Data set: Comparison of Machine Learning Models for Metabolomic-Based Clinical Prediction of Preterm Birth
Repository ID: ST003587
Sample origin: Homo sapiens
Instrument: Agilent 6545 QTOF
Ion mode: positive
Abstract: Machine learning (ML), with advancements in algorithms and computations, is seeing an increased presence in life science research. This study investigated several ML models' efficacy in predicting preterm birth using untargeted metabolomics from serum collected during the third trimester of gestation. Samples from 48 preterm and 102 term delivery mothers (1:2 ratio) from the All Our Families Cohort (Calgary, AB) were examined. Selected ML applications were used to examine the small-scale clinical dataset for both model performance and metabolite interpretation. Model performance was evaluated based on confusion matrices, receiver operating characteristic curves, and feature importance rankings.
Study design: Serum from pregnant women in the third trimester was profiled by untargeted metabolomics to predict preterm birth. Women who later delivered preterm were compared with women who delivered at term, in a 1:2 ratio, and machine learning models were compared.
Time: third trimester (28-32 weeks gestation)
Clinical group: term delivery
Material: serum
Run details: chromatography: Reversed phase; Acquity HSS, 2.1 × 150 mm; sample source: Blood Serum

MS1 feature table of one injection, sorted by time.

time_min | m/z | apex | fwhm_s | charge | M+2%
8.68 | 331.150 | 1.0e3 | 4 | - | -
8.68 | 269.172 | 9.5e2 | 5 | - | -
8.68 | 571.856 | 7.0e2 | 9 | - | -
8.68 | 549.843 | 6.3e2 | 11 | - | -
8.69 | 255.194 | 6.6e2 | 6 | - | -
8.69 | 271.189 | 2.1e3 | 4 | 1 | -
8.69 | 345.202 | 1.8e3 | 6 | 1 | -
8.69 | 258.279 | 8.2e2 | 6 | - | -
8.69 | 241.074 | 6.5e2 | 4 | - | -
8.70 | 164.077 | 1.4e3 | 4 | - | -
8.70 | 334.257 | 9.7e2 | 4 | - | -
8.70 | 373.152 | 8.6e2 | 4 | - | -
8.70 | 327.155 | 7.2e2 | 5 | - | -
8.70 | 396.158 | 6.1e2 | 3 | - | -
8.70 | 341.171 | 2.7e3 | 5 | 1 | -
8.70 | 184.591 | 2.4e3 | 4 | 2 | -
8.70 | 257.174 | 2.2e3 | 4 | 1 | -
8.71 | 517.275 | 1.1e3 | 3 | 1 | -
8.71 | 445.208 | 6.1e2 | 4 | - | -
8.72 | 200.106 | 2.5e3 | 3 | 2 | -
8.73 | 293.135 | 6.9e2 | 5 | - | -
8.73 | 330.299 | 8.4e2 | 6 | - | -
8.73 | 329.171 | 7.8e2 | 4 | - | -
8.74 | 425.260 | 1.2e3 | 14 | - | -
8.74 | 265.140 | 9.6e2 | 5 | - | -
8.74 | 216.095 | 7.2e2 | 5 | - | -
8.74 | 363.176 | 3.7e3 | 4 | 1 | -
8.74 | 195.582 | 2.9e3 | 4 | 2 | -
8.74 | 324.216 | 9.9e2 | 3 | - | -
8.74 | 355.148 | 6.9e2 | 4 | - | -
8.75 | 235.166 | 1.8e3 | 7 | 1 | -
8.76 | 188.070 | 9.4e2 | 3 | - | -
8.76 | 379.171 | 1.3e3 | 6 | 1 | -
8.76 | 527.328 | 1.1e3 | 12 | 2 | -
8.77 | 403.247 | 1.6e3 | 15 | 2 | -
8.78 | 237.145 | 1.3e3 | 5 | - | -
8.79 | 381.234 | 1.4e3 | 12 | 2 | -
8.79 | 739.479 | 1.0e3 | 12 | - | -
8.80 | 351.215 | 1.4e3 | 4 | 1 | -
8.80 | 376.258 | 6.3e2 | 3 | - | -
8.80 | 158.962 | 4.2e3 | 131 | - | -
8.80 | 369.225 | 9.8e2 | 4 | - | -
8.80 | 407.181 | 8.6e2 | 4 | - | -
8.80 | 224.603 | 6.8e2 | 4 | - | -
8.80 | 393.284 | 6.3e2 | 3 | - | -
8.81 | 386.252 | 1.3e3 | 4 | 1 | -
8.81 | 313.164 | 1.2e3 | 4 | - | -
8.81 | 505.316 | 1.1e3 | 12 | - | -
8.81 | 468.306 | 1.2e3 | 4 | 1 | -
8.81 | 295.152 | 9.9e2 | 5 | - | -
8.81 | 167.078 | 8.7e2 | 3 | - | -
8.81 | 195.137 | 8.3e2 | 4 | - | -
8.81 | 323.181 | 6.8e2 | 19 | - | -
8.82 | 453.244 | 9.3e2 | 4 | - | -
8.82 | 261.147 | 7.1e2 | 5 | - | -
8.83 | 412.320 | 2.4e3 | 5 | 1 | -
8.83 | 331.142 | 8.6e2 | 4 | - | -
8.83 | 269.172 | 8.4e2 | 5 | - | -
8.84 | 163.585 | 2.4e3 | 3 | 2 | -
8.84 | 777.393 | 2.5e3 | 3 | 1 | -
8.84 | 695.453 | 1.9e3 | 12 | - | -
8.85 | 483.302 | 9.4e2 | 10 | 2 | -
8.85 | 339.213 | 3.1e3 | 3 | 1 | -
8.85 | 172.169 | 2.7e3 | 3 | - | -
8.85 | 160.562 | 2.6e3 | 4 | 2 | -
8.85 | 233.586 | 2.2e3 | 4 | 2 | -
8.85 | 254.099 | 1.4e3 | 4 | 2 | -
8.86 | 181.075 | 1.6e3 | 4 | 2 | -
8.86 | 432.250 | 1.3e3 | 4 | 1 | -
8.86 | 795.358 | 1.2e3 | 2 | 1 | -
8.86 | 404.218 | 8.1e2 | 3 | - | -
8.86 | 335.145 | 9.8e2 | 9 | - | -
8.86 | 234.148 | 9.6e2 | 4 | - | -
8.89 | 696.456 | 6.3e2 | 13 | - | -
8.89 | 323.146 | 5.0e3 | 9 | 1 | -
8.89 | 651.427 | 3.0e3 | 11 | - | -
8.91 | 461.289 | 7.0e2 | 8 | - | -
8.91 | 335.182 | 4.4e3 | 4 | - | -
8.91 | 449.213 | 3.1e3 | 4 | 1 | -
8.92 | 319.187 | 2.0e3 | 11 | 1 | -
8.92 | 281.173 | 1.0e3 | 5 | - | -
8.92 | 296.161 | 8.6e2 | 4 | - | -
8.92 | 652.430 | 8.5e2 | 12 | - | -
8.92 | 347.181 | 6.4e2 | 6 | - | -
8.93 | 359.218 | 2.9e3 | 4 | 1 | -
8.93 | 347.145 | 1.6e3 | 3 | - | -
8.93 | 267.156 | 1.1e3 | 5 | - | -
8.93 | 251.198 | 1.0e3 | 6 | - | -
8.93 | 247.129 | 8.6e2 | 5 | - | -
8.93 | 202.572 | 8.6e2 | 4 | - | -
8.93 | 423.198 | 8.5e2 | 4 | - | -
8.93 | 316.188 | 7.9e2 | 3 | - | -
8.93 | 125.986 | 2.9e3 | 130 | - | -
8.93 | 299.080 | 2.5e3 | 5 | 1 | -
8.93 | 289.137 | 1.9e3 | 3 | - | -
8.93 | 437.114 | 1.6e3 | 2 | - | -
8.93 | 336.180 | 1.6e3 | 4 | - | -
8.93 | 363.176 | 1.3e3 | 11 | - | -
8.93 | 569.328 | 1.1e3 | 3 | 1 | -
8.93 | 353.093 | 9.7e2 | 2 | - | -
8.93 | 351.176 | 9.0e2 | 6 | - | -
8.93 | 257.113 | 6.9e2 | 3 | - | -
8.93 | 361.196 | 6.4e2 | 4 | - | -
8.94 | 238.111 | 2.2e3 | 4 | - | -
8.94 | 197.084 | 1.7e3 | 4 | - | -
8.94 | 327.192 | 1.6e3 | 8 | 1 | -
8.94 | 333.058 | 7.4e2 | 2 | - | -
8.94 | 333.202 | 6.6e2 | 18 | - | -
8.94 | 226.951 | 4.0e3 | 2 | - | -
8.94 | 353.132 | 3.1e3 | 3 | 1 | -
8.94 | 285.146 | 2.9e3 | 4 | 1 | -
8.94 | 90.976 | 2.1e3 | 3 | - | -
8.94 | 271.086 | 2.1e3 | 4 | - | -
8.94 | 297.109 | 1.9e3 | 4 | 1 | 37
8.94 | 203.102 | 1.3e3 | 3 | - | -
8.94 | 244.128 | 1.3e3 | 4 | - | -
8.94 | 243.090 | 1.0e3 | 4 | - | -
8.94 | 259.127 | 9.4e2 | 3 | - | -
8.94 | 396.240 | 9.1e2 | 3 | - | -
8.94 | 243.941 | 8.9e2 | 3 | - | -
8.94 | 284.116 | 8.3e2 | 4 | - | -
8.94 | 273.144 | 8.2e2 | 5 | - | -
8.94 | 288.920 | 7.8e2 | 3 | - | -
8.94 | 220.934 | 7.4e2 | 2 | - | -
8.94 | 306.205 | 6.9e2 | 4 | - | -
8.94 | 245.112 | 6.8e2 | 3 | - | -
8.95 | 607.401 | 4.0e3 | 11 | - | -
8.95 | 345.202 | 2.4e3 | 6 | - | -
8.95 | 278.208 | 1.8e3 | 7 | - | -
8.95 | 107.966 | 1.6e3 | 4 | - | -
8.95 | 341.156 | 1.3e3 | 6 | - | -
8.95 | 317.171 | 9.6e2 | 8 | - | -
8.95 | 365.192 | 7.4e2 | 5 | - | -
8.95 | 421.119 | 7.4e2 | 2 | - | -
8.95 | 644.401 | 6.3e2 | 12 | 2 | -
8.95 | 273.081 | 6.1e2 | 4 | - | -
8.96 | 447.195 | 1.2e3 | 3 | - | -
8.96 | 645.322 | 8.7e2 | 3 | 1 | -
8.96 | 420.258 | 6.8e2 | 3 | - | -
8.96 | 309.145 | 6.7e2 | 3 | - | -
8.96 | 497.271 | 2.8e3 | 5 | 1 | -
8.96 | 319.150 | 1.7e3 | 3 | 1 | -
8.96 | 357.202 | 1.4e3 | 5 | 1 | -
8.96 | 142.976 | 1.2e3 | 128 | - | -
8.96 | 353.192 | 1.2e3 | 5 | - | -
8.96 | 608.404 | 1.1e3 | 11 | - | -
8.96 | 341.132 | 1.0e3 | 3 | - | -
8.96 | 465.244 | 8.5e2 | 3 | - | -
8.96 | 287.159 | 6.1e2 | 5 | - | -
8.96 | 623.341 | 6.0e2 | 4 | - | -
8.97 | 84.959 | 1.5e3 | 130 | - | -
8.97 | 343.187 | 9.2e2 | 4 | - | -
8.97 | 380.254 | 7.4e2 | 8 | - | -
8.97 | 235.166 | 3.3e3 | 5 | 1 | -
8.97 | 191.179 | 2.4e3 | 4 | - | -
8.97 | 332.182 | 1.7e3 | 3 | - | -
8.97 | 101.950 | 1.6e3 | 127 | - | -
8.97 | 153.590 | 6.2e2 | 4 | - | -
8.97 | 144.585 | 6.2e2 | 4 | - | -
8.98 | 135.116 | 9.1e2 | 4 | - | -
8.98 | 249.182 | 7.7e2 | 7 | - | -
8.98 | 622.388 | 6.9e2 | 13 | - | -
8.99 | 153.127 | 6.9e2 | 5 | - | -
8.99 | 119.086 | 1.2e3 | 4 | - | -
8.99 | 518.323 | 8.9e2 | 4 | - | -
9.00 | 183.080 | 7.7e2 | 3 | - | -
9.00 | 234.148 | 4.2e3 | 3 | - | -
9.00 | 851.396 | 3.7e3 | 2 | 1 | 12
9.00 | 227.082 | 9.6e2 | 4 | - | -
9.01 | 453.166 | 4.5e3 | 4 | 1 | 8
9.01 | 285.203 | 1.6e3 | 3 | - | -
9.01 | 498.307 | 1.5e3 | 12 | 2 | -
9.01 | 520.320 | 9.3e2 | 12 | 2 | -
9.02 | 490.289 | 3.1e3 | 4 | 1 | -
9.02 | 253.631 | 2.3e3 | 4 | - | -
9.02 | 295.188 | 1.2e3 | 7 | - | -
9.02 | 329.207 | 1.1e3 | 16 | - | -
9.02 | 187.585 | 6.1e2 | 3 | - | -
9.02 | 311.160 | 1.0e3 | 5 | - | -
9.02 | 805.411 | 8.7e2 | 4 | 1 | -
9.02 | 558.419 | 6.2e2 | 10 | - | -
9.03 | 569.327 | 1.3e3 | 3 | 1 | -
9.04 | 379.171 | 1.8e3 | 5 | 1 | -
9.04 | 369.225 | 8.7e2 | 4 | - | -
9.04 | 303.119 | 6.1e2 | 4 | - | -
9.05 | 310.234 | 1.2e3 | 4 | - | -
9.05 | 321.166 | 1.4e3 | 4 | - | -
9.06 | 212.200 | 1.0e3 | 4 | - | -
9.06 | 542.332 | 7.4e2 | 15 | - | -
9.06 | 176.143 | 4.2e3 | 4 | 1 | -
9.06 | 359.218 | 2.2e3 | 4 | 1 | -
9.06 | 247.166 | 1.6e3 | 5 | 1 | -
9.07 | 224.143 | 1.6e3 | 4 | 1 | -
9.07 | 239.162 | 1.5e3 | 4 | - | -
9.07 | 476.294 | 2.0e3 | 12 | 1 | -
9.07 | 122.096 | 1.9e3 | 7 | - | -
9.08 | 121.088 | 1.9e3 | 6 | - | -
9.09 | 198.185 | 1.3e3 | 4 | - | -
9.09 | 600.375 | 7.6e2 | 12 | - | -
9.09 | 454.281 | 2.4e3 | 13 | 1 | -
9.09 | 476.796 | 9.5e2 | 13 | 2 | -
9.09 | 578.361 | 9.3e2 | 12 | - | -
9.09 | 134.096 | 7.4e2 | 5 | - | -
9.09 | 269.171 | 6.4e2 | 5 | - | -
9.10 | 220.167 | 6.8e2 | 3 | - | -
9.10 | 279.192 | 1.3e3 | 8 | - | -
9.11 | 241.119 | 9.4e2 | 3 | - | -
9.11 | 219.137 | 9.2e2 | 4 | - | -
9.11 | 454.783 | 1.2e3 | 13 | - | -
9.12 | 335.218 | 7.0e2 | 13 | - | -
9.12 | 329.171 | 6.9e2 | 5 | - | -
9.13 | 323.146 | 3.9e3 | 5 | 1 | -
9.13 | 274.179 | 1.2e3 | 4 | - | -
9.13 | 556.349 | 7.2e2 | 11 | 2 | -
9.14 | 331.150 | 8.2e2 | 5 | - | -
9.15 | 307.223 | 1.4e3 | 6 | - | -
9.15 | 344.315 | 1.3e3 | 4 | - | -
9.15 | 473.144 | 8.6e2 | 9 | - | -
9.15 | 292.190 | 8.0e2 | 6 | - | -
9.15 | 451.163 | 6.3e2 | 8 | - | -
9.16 | 411.197 | 1.3e3 | 10 | 1 | -
9.16 | 494.322 | 1.0e3 | 5 | 1 | -
9.16 | 520.325 | 6.6e2 | 3 | - | -
9.17 | 303.192 | 2.4e3 | 3 | 1 | -
9.17 | 540.305 | 2.2e3 | 4 | 1 | -
9.17 | 278.639 | 1.8e3 | 4 | - | -
9.17 | 275.161 | 1.1e3 | 5 | - | -
9.17 | 259.166 | 7.8e2 | 10 | - | -
9.17 | 335.160 | 3.0e3 | 3 | 1 | 12
9.17 | 425.213 | 2.0e3 | 4 | 1 | -
9.17 | 361.161 | 1.0e3 | 5 | - | -
9.17 | 255.156 | 6.4e2 | 7 | - | -
9.17 | 423.233 | 6.3e2 | 5 | - | -
9.18 | 432.770 | 1.3e3 | 11 | - | -
9.19 | 327.212 | 8.6e2 | 5 | - | -
9.20 | 429.790 | 6.8e2 | 13 | - | -
9.20 | 432.268 | 2.7e3 | 14 | - | -
9.20 | 495.189 | 1.6e3 | 4 | 1 | -
9.20 | 564.304 | 1.1e3 | 4 | 1 | -
9.20 | 290.638 | 1.1e3 | 4 | - | -
9.20 | 512.215 | 8.8e2 | 3 | - | -
9.20 | 540.247 | 7.9e2 | 3 | - | -
9.21 | 542.323 | 3.1e3 | 4 | 1 | -
9.21 | 365.171 | 1.3e3 | 4 | - | -
9.21 | 324.141 | 8.6e2 | 3 | - | -
9.21 | 534.336 | 7.4e2 | 10 | - | -
9.21 | 209.189 | 8.1e2 | 5 | - | -
9.21 | 831.415 | 6.8e2 | 3 | - | -
9.21 | 407.777 | 6.4e2 | 12 | - | -
9.22 | 191.179 | 3.8e3 | 4 | 1 | -
9.22 | 235.166 | 3.2e3 | 6 | - | -
9.22 | 332.278 | 2.9e3 | 3 | 1 | -
9.22 | 360.310 | 1.4e3 | 3 | - | -
9.22 | 410.757 | 1.2e3 | 12 | - | -
9.22 | 427.268 | 6.1e2 | 3 | - | -
9.22 | 135.116 | 1.5e3 | 4 | - | -
9.22 | 445.278 | 1.2e3 | 3 | 1 | -
9.22 | 476.325 | 1.1e3 | 10 | - | -
9.22 | 242.117 | 1.1e3 | 3 | 2 | -
9.22 | 385.197 | 9.0e2 | 5 | - | -
9.22 | 353.207 | 8.2e2 | 4 | - | -
9.23 | 319.187 | 1.6e3 | 4 | - | -
9.23 | 315.192 | 7.1e2 | 4 | - | -
9.23 | 249.145 | 6.8e2 | 6 | - | -
9.23 | 253.215 | 1.3e3 | 4 | - | -
9.24 | 593.367 | 8.8e2 | 13 | - | -
9.25 | 175.604 | 7.6e2 | 4 | - | -
9.25 | 410.255 | 3.1e3 | 13 | 1 | -
9.25 | 145.122 | 1.9e3 | 4 | - | -
9.25 | 73.065 | 1.2e3 | 4 | - | -
9.25 | 797.521 | 9.7e2 | 12 | - | -
9.26 | 289.236 | 2.4e3 | 4 | 1 | -
9.26 | 334.294 | 1.1e3 | 4 | - | -
9.26 | 164.095 | 6.9e2 | 3 | - | -
9.26 | 397.254 | 3.0e3 | 4 | 1 | -
9.26 | 327.192 | 8.2e2 | 10 | - | -
9.27 | 439.229 | 3.9e3 | 4 | 1 | -
9.27 | 511.286 | 1.1e3 | 4 | 1 | -
9.27 | 571.855 | 6.9e2 | 12 | - | -
9.27 | 251.161 | 6.1e2 | 8 | - | -
9.28 | 186.185 | 3.1e3 | 4 | - | -
9.28 | 227.200 | 2.1e3 | 4 | - | -
9.28 | 310.200 | 1.9e3 | 4 | - | -
9.29 | 265.178 | 7.6e2 | 5 | - | -
9.30 | 402.356 | 1.4e3 | 4 | 1 | -
9.30 | 376.304 | 6.2e2 | 4 | - | -
9.30 | 388.242 | 2.7e3 | 12 | - | -
9.30 | 295.189 | 1.9e3 | 4 | 1 | -
9.30 | 753.495 | 1.8e3 | 11 | 1 | -
9.30 | 358.258 | 1.5e3 | 4 | 1 | -
9.30 | 305.207 | 1.4e3 | 5 | - | -
9.30 | 445.198 | 7.2e2 | 12 | - | -
9.31 | 279.098 | 3.5e3 | 4 | 1 | -
9.31 | 199.169 | 8.9e2 | 4 | - | -
9.31 | 330.226 | 8.5e2 | 4 | - | -
9.31 | 313.200 | 7.2e2 | 4 | - | -
9.31 | 200.201 | 6.5e2 | 5 | - | -
9.32 | 571.354 | 1.1e3 | 13 | - | -
9.32 | 388.744 | 1.1e3 | 11 | - | -
9.32 | 351.155 | 8.0e2 | 3 | - | -
9.32 | 111.116 | 6.8e2 | 4 | - | -
9.32 | 359.218 | 2.0e3 | 4 | 1 | -
9.32 | 432.299 | 9.4e2 | 7 | - | -
9.33 | 379.171 | 8.8e2 | 9 | - | -
9.34 | 431.296 | 4.1e3 | 7 | - | -
9.34 | 549.341 | 1.6e3 | 13 | 2 | -
9.34 | 315.192 | 7.0e2 | 10 | - | -
9.34 | 266.638 | 2.1e3 | 5 | 2 | -
9.36 | 516.304 | 2.7e3 | 5 | 1 | -
9.36 | 365.171 | 1.1e3 | 5 | 1 | -
9.37 | 326.198 | 8.6e2 | 7 | - | -
9.37 | 261.182 | 7.8e2 | 6 | - | -
9.37 | 354.227 | 7.6e2 | 5 | - | -
9.37 | 331.150 | 3.4e3 | 3 | 1 | -
9.38 | 317.208 | 9.8e2 | 5 | - | -
9.38 | 709.469 | 3.6e3 | 11 | 1 | -
9.38 | 511.286 | 1.1e3 | 4 | 1 | -
9.38 | 366.229 | 9.1e2 | 11 | - | -
9.38 | 415.210 | 6.3e2 | 5 | - | -
9.39 | 221.150 | 7.7e2 | 9 | - | -
9.40 | 527.328 | 2.3e3 | 13 | - | -
9.40 | 353.228 | 8.2e2 | 4 | - | -
9.42 | 349.197 | 1.4e3 | 5 | - | -
9.42 | 527.830 | 1.1e3 | 12 | - | -
9.42 | 274.179 | 7.4e2 | 3 | - | -
9.42 | 186.185 | 1.1e3 | 4 | - | -
9.43 | 439.229 | 2.6e3 | 3 | 1 | -
9.43 | 524.850 | 6.4e2 | 13 | - | -
9.44 | 291.156 | 2.3e3 | 4 | 1 | -
9.44 | 219.114 | 1.1e3 | 5 | 2 | -
9.44 | 666.446 | 1.4e3 | 12 | - | -
9.44 | 329.207 | 1.3e3 | 19 | - | -
9.44 | 298.200 | 6.5e2 | 6 | - | -
9.45 | 157.083 | 8.9e2 | 133 | - | -
9.45 | 198.601 | 8.3e2 | 4 | - | -
9.46 | 660.487 | 6.2e2 | 11 | - | -
9.46 | 326.231 | 8.5e2 | 5 | - | -
9.46 | 502.837 | 8.2e2 | 14 | - | -
9.46 | 237.146 | 6.3e2 | 7 | - | -
9.47 | 393.187 | 2.3e3 | 4 | 1 | -
9.47 | 485.145 | 1.2e3 | 4 | - | -
9.47 | 367.208 | 1.1e3 | 5 | - | -
9.47 | 505.315 | 3.1e3 | 13 | 2 | -
9.47 | 281.173 | 1.1e3 | 5 | - | -
9.47 | 259.129 | 7.8e2 | 4 | - | -
9.48 | 478.291 | 1.3e3 | 4 | 1 | -
9.48 | 333.166 | 9.2e2 | 6 | - | -
9.49 | 295.187 | 1.6e3 | 8 | 1 | -
9.49 | 337.103 | 2.3e3 | 4 | 1 | -
9.49 | 325.176 | 1.1e3 | 5 | - | -
9.50 | 387.270 | 9.3e2 | 6 | - | -
9.50 | 249.182 | 2.3e3 | 6 | - | -
9.51 | 317.171 | 2.8e3 | 4 | 1 | -
9.52 | 346.132 | 2.0e3 | 4 | 1 | 60
9.52 | 343.223 | 9.2e2 | 5 | - | -
9.52 | 239.127 | 8.8e2 | 4 | - | -
9.52 | 268.167 | 6.5e2 | 4 | - | -
9.52 | 484.305 | 6.4e2 | 12 | - | -
9.52 | 502.291 | 6.3e2 | 3 | - | -
9.52 | 483.302 | 3.6e3 | 13 | 2 | -
9.52 | 368.114 | 2.3e3 | 4 | 1 | 56
9.52 | 359.218 | 1.7e3 | 13 | 1 | -
9.52 | 311.197 | 8.2e2 | 4 | - | -
9.52 | 201.138 | 6.5e2 | 3 | - | -
9.53 | 233.150 | 1.1e3 | 4 | - | -
9.53 | 332.137 | 6.5e2 | 4 | - | -
9.53 | 480.824 | 1.0e3 | 12 | 2 | -
9.54 | 283.187 | 1.1e3 | 8 | - | -
9.54 | 288.632 | 9.4e2 | 5 | 2 | -
9.55 | 287.130 | 6.0e2 | 4 | - | -
9.56 | 482.323 | 1.8e3 | 5 | - | -
9.56 | 423.197 | 9.1e2 | 11 | - | -
9.56 | 504.305 | 8.1e2 | 6 | - | -
9.56 | 209.153 | 6.9e2 | 5 | - | -
9.57 | 357.277 | 3.2e3 | 4 | 1 | -
9.57 | 236.640 | 1.1e3 | 4 | - | -
9.57 | 644.401 | 6.6e2 | 13 | - | -
9.57 | 200.201 | 1.2e3 | 4 | - | -
9.57 | 397.182 | 8.4e2 | 4 | - | -
9.57 | 260.639 | 6.4e2 | 5 | - | -
9.59 | 544.338 | 4.4e3 | 4 | 1 | -
9.59 | 458.811 | 1.0e3 | 11 | - | -
9.59 | 373.197 | 8.4e2 | 5 | - | -
9.59 | 462.292 | 7.1e2 | 10 | - | -
9.59 | 450.297 | 6.8e2 | 12 | - | -
9.59 | 461.289 | 4.3e3 | 12 | 2 | -
9.60 | 622.389 | 8.7e2 | 13 | 2 | -
9.60 | 291.646 | 1.0e3 | 6 | 2 | -
9.60 | 459.313 | 6.2e2 | 12 | - | -
9.61 | 247.166 | 8.7e2 | 5 | - | -
9.62 | 279.156 | 2.0e3 | 9 | - | -
9.62 | 347.160 | 1.1e3 | 4 | - | -
9.62 | 377.191 | 7.7e2 | 4 | - | -
9.62 | 347.181 | 1.7e3 | 4 | 1 | -
9.62 | 566.320 | 1.4e3 | 6 | - | -
9.62 | 168.578 | 1.2e3 | 3 | - | -
9.62 | 250.179 | 7.5e2 | 11 | - | -
9.62 | 307.223 | 6.3e2 | 12 | - | -
9.63 | 245.153 | 1.2e3 | 4 | - | -
9.63 | 267.134 | 7.8e2 | 4 | - | -
